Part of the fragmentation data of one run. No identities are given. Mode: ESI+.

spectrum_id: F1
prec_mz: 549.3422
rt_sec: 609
mz: [549.3384,547.4707,547.3770,547.3185,546.4698,546.3682,528.0320,522.2212,508.2767,507.2697,492.2105,472.5036,464.2144,463.2052,463.1691,448.2719,419.2225,404.3529,379.1478,377.1942,331.2218,322.9489,303.8302,265.0630,174.0582,151.1467,150.0889,128.0628]
height: [100,18,16,8,17,8,6,8,10,8,6,7,6,7,7,8,6,6,7,15,10,6,6,6,7,10,6,6]

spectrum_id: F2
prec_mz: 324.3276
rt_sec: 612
mz: [324.3246,322.2545,307.8580,268.8864,184.1744,170.1552,155.0669,142.1197]
height: [100,4,6,5,7,8,5,3]

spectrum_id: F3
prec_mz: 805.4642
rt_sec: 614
mz: [805.4602,803.4938,550.4969,493.2729,492.2727,464.2124,449.2006,448.1954,431.2386,430.2387,418.2239,417.2276,416.2230,413.2344,412.2308,399.2131,398.2125,381.2057,368.2015,367.2463,336.2241,322.2142,314.1852,254.1544,219.1418,184.0760,174.0855,93.0700]
height: [79,9,10,14,8,8,7,9,27,77,19,23,100,11,42,13,29,8,9,9,8,17,8,10,9,13,14,7]

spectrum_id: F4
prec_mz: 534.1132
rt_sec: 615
mz: [531.4468,508.2697,507.2787,506.2291,470.1539,449.2301,447.2165,445.2204,437.1893,436.2557,435.2493,407.2228,406.2330,375.2564,374.2469,373.2451,342.2229,265.2527,262.1447,235.0782,215.1474,192.0839,180.0845,143.0811,140.0518,138.1313,129.0697,105.0725]
height: [16,16,29,15,10,9,15,16,10,12,18,11,20,20,100,34,18,13,9,13,12,14,10,12,10,13,10,15]

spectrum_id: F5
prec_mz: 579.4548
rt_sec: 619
mz: [579.4504,577.5201,577.4293,577.2747,553.2794,550.2505,549.2499,521.3903,521.2100,476.2175,451.2118,414.3700,407.2351,396.3641,373.3615,372.3625,354.0613,269.1672,260.1276,164.1198,162.1295,150.0916,145.1319,144.1011,122.0952,107.0819,106.0728,105.0693]
height: [100,6,4,80,5,8,12,5,9,7,4,13,4,4,5,10,4,7,4,4,6,36,4,4,9,4,8,34]

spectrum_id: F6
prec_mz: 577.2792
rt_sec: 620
mz: [577.2744,575.3802,552.2898,550.2604,549.2740,537.2719,522.2593,521.2585,521.2119,476.2324,447.1387,443.4847,414.3742,409.2107,373.1964,372.3576,357.1968,355.1873,293.1687,270.1669,269.1601,251.1229,205.0870,162.1306,151.0930,150.0918,122.0979,105.0705]
height: [100,7,4,7,15,6,7,4,12,11,5,6,14,6,10,21,7,7,6,4,11,6,6,11,9,28,6,20]

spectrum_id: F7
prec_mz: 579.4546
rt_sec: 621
mz: [579.4520,577.5198,577.2758,576.3929,553.2860,552.2716,550.2586,549.2474,537.2883,521.2111,493.2388,476.2202,450.2323,449.2350,416.3831,414.3742,407.2174,396.3638,373.3658,372.3626,269.1658,204.1425,161.0954,151.0938,150.0916,122.0953,105.0675,95.0839]
height: [100,5,43,8,6,5,21,16,5,6,7,9,5,12,6,9,6,6,5,10,12,6,5,5,28,6,22,7]

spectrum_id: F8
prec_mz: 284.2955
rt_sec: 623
mz: [284.2937,265.2516,257.2404,248.2454,247.2420,223.2096,200.1945,195.1823,167.1456,163.1477,143.1216,139.1092,135.1124,125.0952,116.1108]
height: [100,6,2,3,10,3,3,3,3,3,3,4,2,3,3]

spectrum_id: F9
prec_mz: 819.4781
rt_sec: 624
mz: [819.4741,817.4583,803.4550,518.3023,492.2747,462.2110,446.1889,442.2846,432.2419,431.2442,430.2378,414.2348,413.2375,412.2942,412.2303,406.2446,400.2286,394.2198,381.2581,380.2545,371.2472,336.2303,287.1556,268.1619,202.1209,176.9855,174.0869,140.0542]
height: [75,18,5,5,8,8,7,7,9,22,100,6,9,5,28,5,7,12,5,22,9,9,7,7,5,5,6,17]

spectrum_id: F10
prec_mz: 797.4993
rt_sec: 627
mz: [797.4913,795.4937,768.4413,767.4513,549.4872,430.2394,408.2455,408.2117,407.2412,406.2406,390.2472,389.2335,388.2298,359.2744,358.2736,358.2197,356.2091,322.1925,304.1732,289.1570,259.1555,257.1353,189.0697,184.0726,173.0391,171.1156,157.1058,105.0684]
height: [17,12,10,21,22,15,15,12,34,100,13,11,42,17,49,11,13,10,12,12,10,13,10,22,9,13,14,12]

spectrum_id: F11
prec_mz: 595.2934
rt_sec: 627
mz: [595.2896,592.5396,569.2913,568.2975,567.2927,551.2495,550.2586,549.2471,539.2551,531.2425,522.2603,521.2495,507.2407,493.2422,490.2281,478.2596,478.2189,477.2220,476.2148,450.2430,449.2274,436.2189,435.2125,421.2343,409.2622,389.7663,343.2516,194.1325]
height: [100,4,3,6,12,18,21,43,4,4,6,7,6,4,4,4,5,6,13,7,10,6,4,6,4,5,5,5]

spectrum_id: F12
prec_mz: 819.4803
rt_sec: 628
mz: [819.4755,799.4854,478.2053,465.1838,464.1957,462.2084,446.1803,433.2346,432.2361,431.2421,430.2388,414.2426,413.2271,412.2283,401.2313,400.2290,395.2187,394.2181,381.2626,380.2552,367.2470,366.2408,358.2737,345.2594,344.2599,336.2335,326.2476,174.0881]
height: [50,3,3,4,5,9,4,4,5,23,100,16,10,36,4,14,3,6,3,15,3,6,11,5,11,5,4,4]

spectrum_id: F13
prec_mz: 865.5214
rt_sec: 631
mz: [865.5141,863.6162,863.4999,861.4863,785.4918,783.4644,709.4124,609.3816,508.2391,492.2705,474.2622,444.2883,443.3257,442.2942,430.3156,430.2354,414.2467,406.2249,318.1435,184.0699,155.0866,105.0704]
height: [100,6,15,4,5,4,4,4,10,5,5,4,4,7,6,9,5,4,4,4,5,6]

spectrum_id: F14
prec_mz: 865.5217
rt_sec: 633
mz: [865.5172,863.6442,863.5018,863.4105,862.5363,862.4711,861.6138,822.4952,795.3895,510.2469,506.2448,492.2570,476.2860,464.1870,442.2965,430.2386,396.1803,380.2521,367.2617,355.1059,286.1788,256.9536,202.1215,193.1582,174.0936,150.0947]
height: [100,6,10,5,5,3,3,4,4,6,3,3,10,3,15,10,5,4,4,5,7,4,3,5,4,5]

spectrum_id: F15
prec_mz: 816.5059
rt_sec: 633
mz: [801.4750,800.4756,799.4728,464.1862,462.2029,446.1791,432.2289,432.1649,431.2395,430.2386,423.2450,414.2433,412.2288,400.2263,394.2163,390.2437,380.2580,366.2396,359.2762,358.2730,345.2635,344.2564,344.2028,326.2487,233.1487,213.1627,171.1204,159.1151]
height: [13,20,39,15,20,14,21,19,32,100,12,74,52,40,13,17,34,39,11,44,12,61,18,11,12,11,11,12]

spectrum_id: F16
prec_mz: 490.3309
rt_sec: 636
mz: [490.3285,446.1607,443.3183,408.3256,181.9468,127.0745]
height: [100,8,5,12,8,8]

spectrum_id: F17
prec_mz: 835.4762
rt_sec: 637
mz: [835.4699,831.5430,816.4863,478.2052,448.1773,446.2259,446.1690,445.1983,444.2068,443.2125,415.2468,414.2433,413.2227,412.2461,382.2215,380.2525,359.2746,358.2744,347.1263,332.1261,326.2483,314.1587,284.2065,283.2014,276.2335,227.1799,185.1337,133.1034]
height: [100,5,4,8,5,6,5,5,7,6,12,38,5,6,6,30,10,31,5,8,5,5,6,16,6,5,7,5]

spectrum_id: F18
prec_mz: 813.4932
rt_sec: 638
mz: [813.4857,783.4644,782.4688,781.4644,750.4293,749.4348,430.2397,423.2404,422.2334,391.2491,390.2481,390.2127,358.2718,358.2200,326.2449,276.1716,259.1518,244.2051,227.1810,186.1310,184.1193,173.1263,161.0954,159.1162,155.0835,145.0995,133.1011,131.0847]
height: [100,14,12,63,17,16,11,13,24,20,65,16,25,21,15,14,19,11,50,13,13,15,13,34,12,13,29,23]

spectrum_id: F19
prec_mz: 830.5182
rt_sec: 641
mz: [815.4875,814.4949,813.4903,783.4750,782.4552,781.4684,749.4390,479.2060,478.2043,447.1886,446.1810,415.2468,414.2433,390.2469,380.2558,364.1428,359.2804,358.2741,358.2265,327.2433,326.2489,283.2084,276.1767,274.2219,187.1487,143.0820,137.0466,95.0830]
height: [9,21,50,7,11,11,10,8,28,10,16,14,87,11,55,7,8,100,6,7,12,13,7,6,6,6,8,7]

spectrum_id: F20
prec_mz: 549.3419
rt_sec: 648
mz: [549.3378,547.4083,547.3344,546.3741,530.3237,397.2743,378.1982,321.1299,292.1472,227.2111,225.0750,207.0657,190.0664,189.0567,179.0652,161.0592]
height: [100,9,13,7,6,8,5,6,6,8,16,12,7,9,6,18]

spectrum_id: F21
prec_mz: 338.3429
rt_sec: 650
mz: [338.3399,336.3238,273.1328,233.2249,226.2159,184.1744,170.1516]
height: [100,5,7,9,5,14,6]

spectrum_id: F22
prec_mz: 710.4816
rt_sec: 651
mz: [710.4783,708.4628,707.4938,707.1765,549.4783,467.3521,460.2484,431.2377,431.1826,430.2374,429.2306,396.2491,390.2416,380.2500,367.2478,357.2607,353.3034,352.2152,337.2284,336.2328,320.2067,268.1657,257.1021,190.0800,175.0936,174.0885,161.1131,159.1175]
height: [100,8,7,7,7,7,8,24,7,55,12,7,13,8,9,6,10,8,18,19,6,11,6,6,5,34,6,6]

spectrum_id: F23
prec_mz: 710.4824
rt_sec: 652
mz: [710.4774,708.4544,707.4968,707.3794,672.6862,664.3456,446.2268,431.2426,430.2370,429.2306,396.2600,394.2159,383.3149,380.2497,368.2428,367.2497,355.1739,352.2209,347.2131,337.2388,336.2317,270.0716,268.1682,216.1465,197.0866,187.1499,174.0872,109.1166]
height: [100,9,9,7,8,9,6,36,55,11,7,8,9,6,7,19,8,18,8,6,25,8,6,6,8,8,57,8]

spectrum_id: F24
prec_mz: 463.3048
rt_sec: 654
mz: [463.3020,461.3336,460.4128,365.2706,362.3313,361.3297,360.3254,280.9613,184.0433,123.0966,106.0763,105.0689]
height: [100,10,12,8,11,40,24,8,5,7,8,25]

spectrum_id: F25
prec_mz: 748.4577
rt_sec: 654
mz: [748.4538,746.9307,746.4537,731.5632,605.5495,604.5421,603.5410,577.5222,575.5057,432.2435,431.2416,430.2396,429.2252,422.1900,383.3030,368.2561,367.2586,360.3197,358.2797,350.2323,336.2326,290.8679,283.2071,255.1573,224.2379,219.0123,174.0861,161.0727]
height: [26,6,100,6,6,15,9,9,7,16,26,55,6,6,9,9,10,7,13,8,13,6,13,6,7,6,16,6]

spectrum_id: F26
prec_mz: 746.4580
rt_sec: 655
mz: [746.4517,744.5505,744.4381,743.5032,742.4911,658.4432,604.5413,603.5319,577.5110,433.2624,431.2421,430.2391,428.2253,412.2356,384.3186,383.3102,382.3087,381.2627,380.2588,366.2526,358.2815,336.2356,284.2034,283.2022,268.1703,216.1667,174.0904,151.1486]
height: [74,6,9,5,5,5,8,20,9,5,16,100,5,5,7,11,16,5,14,5,6,11,8,18,5,5,14,6]

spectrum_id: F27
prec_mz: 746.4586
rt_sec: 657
mz: [746.4553,744.5556,744.5009,744.4520,743.4861,726.4550,603.5289,577.5141,563.4701,562.4460,492.2671,437.3014,432.2367,431.2457,430.2385,429.2364,428.2188,416.2308,380.2552,367.2546,359.2767,358.2689,353.2293,336.2284,283.2023,174.0880,133.1019,117.0704]
height: [85,6,10,9,8,6,25,6,6,6,9,6,11,29,100,7,6,9,14,7,8,13,8,18,10,13,9,6]

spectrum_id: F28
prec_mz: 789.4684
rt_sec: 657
mz: [789.4622,787.4958,786.4108,768.4798,604.7798,491.2602,490.2569,446.2127,445.2139,431.2362,430.2361,428.2188,399.2588,390.2442,384.2034,380.2574,368.1938,366.2310,365.1797,336.2321,311.2685,300.1384,262.1718,258.1525,188.1046,174.0831,173.1282,147.1178]
height: [100,9,4,7,7,6,4,10,7,7,20,6,6,9,4,6,6,8,6,7,4,6,6,6,5,5,6,6]

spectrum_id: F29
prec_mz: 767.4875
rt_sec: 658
mz: [767.4853,765.4812,764.5063,763.5211,735.4539,577.5142,446.2338,434.2775,430.2391,390.2427,377.2345,376.2296,358.2734,358.2180,344.2545,277.1555,259.1520,245.1296,227.1753,219.9229,171.1146,165.0728,145.0999,139.0567,133.0981,120.0904,119.0827,117.0698]
height: [100,9,10,14,11,8,9,8,17,20,11,10,16,14,12,10,10,11,11,7,10,9,11,7,9,11,11,9]

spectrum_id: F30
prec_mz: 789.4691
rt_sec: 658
mz: [789.4656,787.4067,769.5031,739.4098,541.3599,446.2157,433.1993,432.3069,432.2009,431.2407,430.2393,406.3185,400.1981,398.2132,396.2652,391.2462,390.2431,380.2544,368.2551,367.2397,366.2422,334.2657,282.1783,241.0991,220.0822,217.1593,191.1790,130.0648]
height: [100,3,2,2,3,7,5,4,5,3,15,4,2,3,3,4,3,3,2,4,3,3,2,3,4,3,3,3]

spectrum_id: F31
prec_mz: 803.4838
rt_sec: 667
mz: [803.4777,801.5322,801.4421,800.6129,799.5548,519.3669,519.3055,506.5255,469.3005,459.2742,447.2244,446.2136,432.2433,431.2528,430.2379,416.2186,382.2170,381.2658,380.2553,314.1475,265.0487,257.1913,213.1858,186.0902,184.0727,146.1163,137.1024,125.0921]
height: [100,11,3,6,5,4,4,4,3,4,4,14,5,4,8,3,4,3,14,4,4,4,4,4,20,3,4,4]

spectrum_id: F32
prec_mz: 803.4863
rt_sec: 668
mz: [803.4818,801.5583,801.4625,800.6080,800.5384,549.4892,477.3106,448.2195,447.2218,446.2162,430.2365,414.2460,413.3044,398.2150,384.2108,383.2171,382.2190,381.2530,380.2565,367.2433,353.2162,328.1775,314.1520,282.1792,269.2060,185.0796,184.0736,162.1548]
height: [100,1,1,2,1,2,1,1,2,7,4,3,1,1,2,1,2,2,6,1,1,1,2,2,1,1,3,1]

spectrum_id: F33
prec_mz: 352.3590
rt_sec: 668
mz: [352.3580,331.3082,330.7622,313.2834,184.1705,156.1373,140.0529,99.0634]
height: [100,4,6,5,5,5,10,8]

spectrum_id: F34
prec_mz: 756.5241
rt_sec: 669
mz: [756.5180,754.5114,710.3300,634.3069,528.4973,511.4930,510.4840,432.2477,431.2415,430.2382,430.1240,428.2596,414.2388,410.6684,399.2527,390.2435,381.2525,380.2561,368.2517,367.2506,349.2749,336.2249,284.2999,216.1455,211.1377,195.0058,175.0897,174.0880]
height: [100,8,6,8,5,5,7,9,21,86,3,4,3,3,4,4,9,20,3,4,14,7,4,5,3,6,4,18]

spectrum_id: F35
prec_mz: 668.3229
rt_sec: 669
mz: [668.3201,641.3216,640.3281,626.3364,625.3339,624.3351,622.3096,597.3359,596.3362,593.2623,580.3388,567.3046,566.2878,551.2651,550.2801,549.2825,521.2902,505.2305,504.2458,503.3151,503.2448,487.2089,477.2632,475.2572,465.2327,451.2149,422.2525,421.2397]
height: [100,8,13,5,7,12,11,6,9,6,8,6,7,6,5,8,5,9,16,5,43,6,6,9,6,7,6,6]

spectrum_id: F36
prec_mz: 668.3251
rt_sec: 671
mz: [668.3219,649.2953,641.3250,640.3245,625.3339,624.3346,623.3187,622.3156,597.3419,596.3379,593.2766,581.3474,580.3430,567.2916,566.2883,550.2873,549.2798,522.2962,519.2449,505.2267,504.2466,503.2435,501.2264,476.2769,475.2609,465.2203,461.2368,420.2289]
height: [100,3,8,12,5,11,7,9,7,6,4,3,8,3,6,3,4,3,3,4,18,57,4,5,7,3,3,4]

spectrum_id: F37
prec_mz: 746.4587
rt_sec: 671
mz: [746.4562,744.5446,744.4824,605.5414,604.5337,603.5317,492.2677,490.2565,432.2397,431.2386,430.2389,429.2356,398.2755,394.3066,386.2172,380.2525,367.2440,337.2265,337.1223,336.2306,295.1676,283.2072,244.2062,234.1521,219.1330,195.1008,174.0910,132.1140]
height: [100,23,21,9,30,41,20,10,12,39,99,10,9,12,9,14,21,9,9,22,9,15,12,9,9,15,26,9]

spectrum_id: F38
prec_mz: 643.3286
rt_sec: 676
mz: [643.3213,641.5388,641.4491,641.3379,587.4036,586.3994,584.3926,549.4941,543.2390,509.2480,507.2694,477.3249,474.2820,472.2878,390.2405,325.2730,322.1642,294.1842,280.1606,263.1471,262.1445,244.1327,240.1856,235.1331,216.1391,183.0989,161.1319,126.1279]
height: [100,21,58,25,31,37,22,41,30,38,48,48,51,22,24,24,21,32,33,23,44,37,21,22,51,23,25,22]

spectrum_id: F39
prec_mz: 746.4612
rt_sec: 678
mz: [746.4671,744.4784,743.4630,605.5415,604.5391,603.5372,577.5181,575.4995,492.2654,491.2645,490.2587,446.2374,431.2383,430.2370,428.2389,404.2332,399.2667,382.2342,380.2520,366.2341,358.2740,332.2250,309.1259,284.1646,283.2004,202.1176,201.1726,174.0867]
height: [63,100,15,15,20,31,21,10,12,70,55,11,10,88,17,9,13,10,11,11,17,10,9,12,10,11,9,16]

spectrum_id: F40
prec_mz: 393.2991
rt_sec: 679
mz: [393.2978,391.2821,388.7893,281.1648,279.1577,228.1803,167.0341,151.0370,150.0278,149.0238,122.0890]
height: [54,10,2,2,6,3,22,2,16,100,2]

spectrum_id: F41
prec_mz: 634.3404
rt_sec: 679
mz: [634.3378,631.4500,606.3413,591.3591,590.3405,589.3295,588.3292,577.4581,562.3481,546.3588,544.3417,506.2339,505.2265,504.2458,503.2443,501.2254,493.2187,476.2500,475.2640,459.2487,423.2879,378.2369,372.2383,311.1651,284.1674,270.1519,269.1495,251.1325]
height: [100,13,13,9,19,14,14,11,25,10,10,10,15,13,52,9,10,10,14,14,9,11,8,9,10,9,15,9]

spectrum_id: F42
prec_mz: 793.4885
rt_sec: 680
mz: [793.4868,791.5018,790.5319,789.5069,773.4963,632.4531,543.2990,491.2625,431.2405,430.2383,414.2737,413.2775,407.2098,406.2475,405.3092,393.1661,390.2558,358.2708,336.2277,325.2666,307.2270,234.1399,201.1106,185.1293,162.1118,149.0224,145.1027,145.0505]
height: [100,7,14,7,5,5,8,17,14,17,7,12,8,6,5,5,6,10,5,9,5,6,8,5,8,8,17,7]

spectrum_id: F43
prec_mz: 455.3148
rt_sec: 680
mz: [455.3212,453.3544,433.2003,415.2767,414.3470,414.2693,413.2670,317.6796,283.1927,228.1154,211.1239,210.1107,201.0963,171.0641,159.1150,159.0974,137.0987,135.1264]
height: [50,6,7,11,4,26,100,10,9,5,5,17,7,8,7,6,6,6]

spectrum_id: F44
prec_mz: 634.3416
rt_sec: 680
mz: [634.3383,632.4615,631.4439,607.3511,606.3447,601.3856,592.3489,591.3522,590.3492,589.3401,588.3358,577.4528,563.3596,562.3489,547.3492,546.3571,505.2320,504.2448,503.2447,488.2279,476.2526,475.2489,462.2277,459.2480,458.2310,421.2482,388.2329,373.2390]
height: [100,4,12,8,15,3,4,6,9,4,11,5,3,7,3,6,4,28,44,6,6,6,4,3,3,3,3,4]

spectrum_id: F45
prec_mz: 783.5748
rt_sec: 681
mz: [781.5013,780.5426,780.4481,779.4780,766.5063,709.4570,612.3994,569.3188,503.2412,497.2835,430.2382,415.2740,414.2718,413.2660,394.3035,393.2971,392.2808,391.2814,390.2470,358.2740,309.2490,307.2285,302.1500,301.1383,298.9727,282.1839,189.0266,165.1235]
height: [8,3,6,3,3,9,4,3,6,3,3,6,24,79,20,100,3,24,6,5,3,6,3,5,4,4,4,5]

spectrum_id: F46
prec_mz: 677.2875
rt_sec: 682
mz: [677.2861,641.3243,613.3082,580.1982,579.1971,578.1984,577.3280,577.1968,543.2217,542.2263,541.2194,508.2483,507.2457,506.2476,505.2443,505.0456,433.1077,410.1539,409.1599,408.1566,397.1375,390.2471,352.1036,311.2867,246.0904,208.0829,203.1150,163.0730]
height: [100,12,12,9,23,13,9,28,20,11,43,11,21,33,45,8,9,16,18,22,13,13,9,9,13,12,23,17]

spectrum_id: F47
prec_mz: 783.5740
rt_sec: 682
mz: [781.5531,781.1888,780.5309,779.5534,765.5041,709.4413,611.3663,609.4569,569.3311,504.2477,503.2366,497.3044,431.2715,415.2676,414.2692,413.2654,413.2150,395.3037,394.2988,393.2980,392.2856,391.2820,358.2770,322.3851,301.1413,279.1534,169.0985,143.0860]
height: [3,2,3,3,3,3,4,3,5,2,3,4,4,4,38,100,4,4,19,55,21,54,3,3,7,4,4,2]

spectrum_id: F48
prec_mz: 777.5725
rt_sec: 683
mz: [777.5633,775.5812,775.5135,774.5209,709.4443,590.5224,588.3376,525.3127,442.2926,430.2289,423.2454,420.2324,414.2710,413.2665,413.2217,393.2998,392.2838,391.2814,358.2820,326.2505,313.2715,301.1382,279.1580,191.0883,189.0137,173.1309,149.0199,113.0952]
height: [57,5,4,6,3,3,4,4,7,3,4,4,16,100,3,12,14,87,3,8,8,15,5,4,4,5,3,4]

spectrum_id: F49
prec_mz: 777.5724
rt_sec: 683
mz: [777.5680,775.5184,774.5212,551.4757,430.2406,414.2683,414.2189,413.2664,393.2925,392.2822,391.2818,339.2934,301.1419,279.1524,189.0112,184.0735]
height: [19,2,3,2,3,15,2,100,6,12,90,2,10,3,3,3]

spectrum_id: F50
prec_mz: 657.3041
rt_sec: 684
mz: [599.4243,598.4008,486.2813,434.1772,426.2545,413.2621,406.2382,359.1015,289.0501,287.0532,285.0580,274.1424,254.2192,253.2159,251.0747,249.0785,246.1511,236.2079,235.2090,233.0659,231.0684,228.1384,208.1345,195.0982,166.1272,149.1292,137.1328,115.0900]
height: [42,53,64,58,66,34,67,44,40,56,76,67,42,66,86,100,34,35,98,36,52,39,33,43,32,44,35,33]

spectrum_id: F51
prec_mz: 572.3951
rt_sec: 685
mz: [572.3926,570.4576,555.3743,551.9053,512.3710,461.2626,460.2648,428.3036,401.2593,400.2418,348.1483,288.1208,277.1139,267.1498,266.1407,249.1305,248.1270,233.1476,221.1130,220.1330,205.1469,203.1024,202.1236,147.1129,139.0373,134.0896,126.0163,91.0531]
height: [100,5,7,7,5,8,8,5,10,15,9,15,6,5,6,5,20,5,11,9,7,5,14,5,4,7,7,7]

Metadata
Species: Cyanobacteria
Instrument: maXis
Study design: A crude extract library of field-collected marine cyanobacteria from Panama and the Red Sea, profiled by LC-MS/MS for natural product discovery. Each run is a different field collection, with no designed comparison between groups.
Preparation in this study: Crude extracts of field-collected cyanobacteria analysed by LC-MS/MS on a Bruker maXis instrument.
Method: maXis LC-MS/MS
Material: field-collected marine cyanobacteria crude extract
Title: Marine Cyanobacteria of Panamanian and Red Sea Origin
